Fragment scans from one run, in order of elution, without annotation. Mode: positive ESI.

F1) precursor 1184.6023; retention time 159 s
	397.1995 52
	531.2731 999
	548.2983 138
	637.3029 49
	1184.5984 395

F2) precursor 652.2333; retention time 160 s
	184.0738 338
	185.0809 49
	570.3527 39
	579.2206 59
	581.2521 38
	635.2885 999
	642.9230 41
	644.3069 31

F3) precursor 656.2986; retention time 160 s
	526.1851 49
	527.1860 89
	582.2454 138
	583.2487 358
	638.3074 82
	639.3096 999

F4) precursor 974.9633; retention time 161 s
	581.2429 177
	637.3043 999
	638.3050 563
	639.3084 438
	640.3135 191
	654.3312 198
	655.3344 104
	656.3361 96
	659.2849 549
	974.9553 743

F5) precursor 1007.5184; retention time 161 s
	354.3349 65
	581.2399 132
	637.3044 999
	638.3058 95
	654.3274 219
	724.4050 738
	725.4072 44
	947.5070 166
	990.6313 57
	1007.5231 170

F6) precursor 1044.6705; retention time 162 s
	195.1226 214
	391.3415 505
	408.3682 999
	637.3055 436
	654.3288 164
	974.9295 212
	975.4235 72
	975.9328 64
	984.5183 195
	1044.6641 161

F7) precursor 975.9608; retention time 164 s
	581.2418 188
	637.3033 877
	638.3082 764
	639.3128 236
	654.3319 172
	655.3340 140
	659.2878 728
	660.2896 554
	661.2941 146
	975.9614 999

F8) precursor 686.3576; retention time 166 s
	369.1826 48
	557.2048 40
	613.2699 137
	669.3307 999
	686.3571 170

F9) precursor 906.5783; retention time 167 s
	184.0728 31
	270.2785 331
	376.3192 40
	553.2483 39
	637.2976 135
	846.5727 31
	846.5980 47
	870.5760 28
	888.5513 86
	906.5718 999

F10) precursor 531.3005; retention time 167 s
	119.0858 999
	133.0647 193
	235.1483 54
	243.1016 37
	263.1274 184
	307.1172 87
	397.2003 199
	411.1796 140

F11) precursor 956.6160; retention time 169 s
	303.2902 98
	320.3156 87
	538.3918 34
	553.2466 37
	581.2425 128
	637.3043 999
	654.3332 443
	781.2105 33

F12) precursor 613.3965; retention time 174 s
	217.1564 167
	219.1730 934
	322.1372 92
	360.1960 144
	484.2446 344
	493.2162 84
	540.3036 310
	553.2567 999
	578.3740 85
	613.3990 397

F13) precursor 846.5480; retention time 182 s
	184.0731 145
	531.2688 9
	553.2570 13
	634.4042 30
	646.4081 50
	690.4472 15
	810.5386 34
	828.5500 126
	829.6050 14
	846.5498 999

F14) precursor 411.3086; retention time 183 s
	89.0629 43
	133.0652 251
	133.0758 128
	149.0247 374
	150.0256 427
	184.0648 249
	279.1594 38
	351.3115 300
	394.3228 45
	411.3034 999

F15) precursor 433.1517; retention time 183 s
	159.0796 255
	184.0729 249
	215.1520 378
	223.0491 549
	279.1269 246
	321.0135 329
	335.1841 269
	373.2650 924
	377.0964 999
	416.2144 889

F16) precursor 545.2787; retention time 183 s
	165.0297 50
	183.0421 156
	229.0017 331
	379.1073 135
	425.2553 40
	435.1690 999
	545.2773 474

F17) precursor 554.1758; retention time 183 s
	223.0622 229
	266.9987 116
	281.0526 199
	297.0816 81
	355.0694 690
	371.1009 999
	419.1786 80
	420.1885 97
	519.1411 73
	554.1780 231

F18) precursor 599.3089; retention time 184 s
	69.0469 277
	119.0853 175
	364.1870 69
	372.8882 35
	403.2118 109
	405.2122 110
	531.2806 836
	539.2925 391
	540.3276 126
	599.3103 999

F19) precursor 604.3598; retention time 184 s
	74.0984 86
	119.0794 33
	531.2708 572
	587.3274 934
	604.3619 999

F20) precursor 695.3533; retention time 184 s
	184.0806 68
	351.3190 51
	553.2610 17
	580.5403 86
	593.1871 35
	678.3694 74
	695.3600 999

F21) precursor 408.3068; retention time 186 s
	149.0232 999
	167.0341 141
	195.1193 109
	221.1745 329
	250.1782 232
	266.1751 148
	279.1589 119
	362.3007 103
	391.2849 592
	408.3073 372

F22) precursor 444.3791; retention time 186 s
	59.0622 382
	233.1480 46
	323.2285 116
	324.2275 422
	341.2411 64
	342.2304 197
	342.2469 74
	384.2422 75
	384.2589 59
	444.3819 999

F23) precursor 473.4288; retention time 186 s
	59.0626 153
	88.0773 172
	88.1126 999
	256.9849 49
	301.1354 159
	308.9815 161
	324.2289 165
	341.2381 113
	413.2646 249
	438.3797 64

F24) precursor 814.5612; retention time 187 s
	184.0716 187
	778.5331 205
	796.5454 455
	814.5539 999

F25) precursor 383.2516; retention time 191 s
	323.2258 999
	341.2370 401
	359.2453 47
	383.2557 396

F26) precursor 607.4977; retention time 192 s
	323.2258 999
	341.2379 535
	359.2474 64
	435.2580 54
	478.3264 56
	607.4941 768

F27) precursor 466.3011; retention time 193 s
	175.1011 59
	253.2497 113
	324.2152 64
	406.1916 71
	406.2434 125
	431.2609 999
	449.2606 113
	449.2798 247
	449.3460 56
	466.2988 584

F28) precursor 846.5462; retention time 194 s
	184.0719 138
	551.2359 46
	619.4123 22
	784.5461 48
	810.5100 34
	828.5055 39
	828.5361 145
	828.6004 23
	829.3447 99
	846.5527 999

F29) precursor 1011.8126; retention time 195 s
	309.2093 39
	653.4987 34
	667.5181 983
	685.5247 37
	727.5378 138
	951.7878 42
	1011.8101 999

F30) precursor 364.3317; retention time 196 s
	253.2517 82
	254.2590 90
	255.2593 175
	293.2009 95
	323.2264 190
	327.2910 70
	329.2941 999
	341.2384 103
	347.3093 613
	364.3293 119

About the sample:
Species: Rattus norvegicus
Study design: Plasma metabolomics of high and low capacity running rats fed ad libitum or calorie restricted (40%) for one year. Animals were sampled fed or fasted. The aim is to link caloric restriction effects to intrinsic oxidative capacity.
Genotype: low capacity runner
Treatment: caloric restriction 40%
Material: plasma
Method: reversed phase LC-QTOF
Feeding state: Fast
Time: 52 weeks of diet
Data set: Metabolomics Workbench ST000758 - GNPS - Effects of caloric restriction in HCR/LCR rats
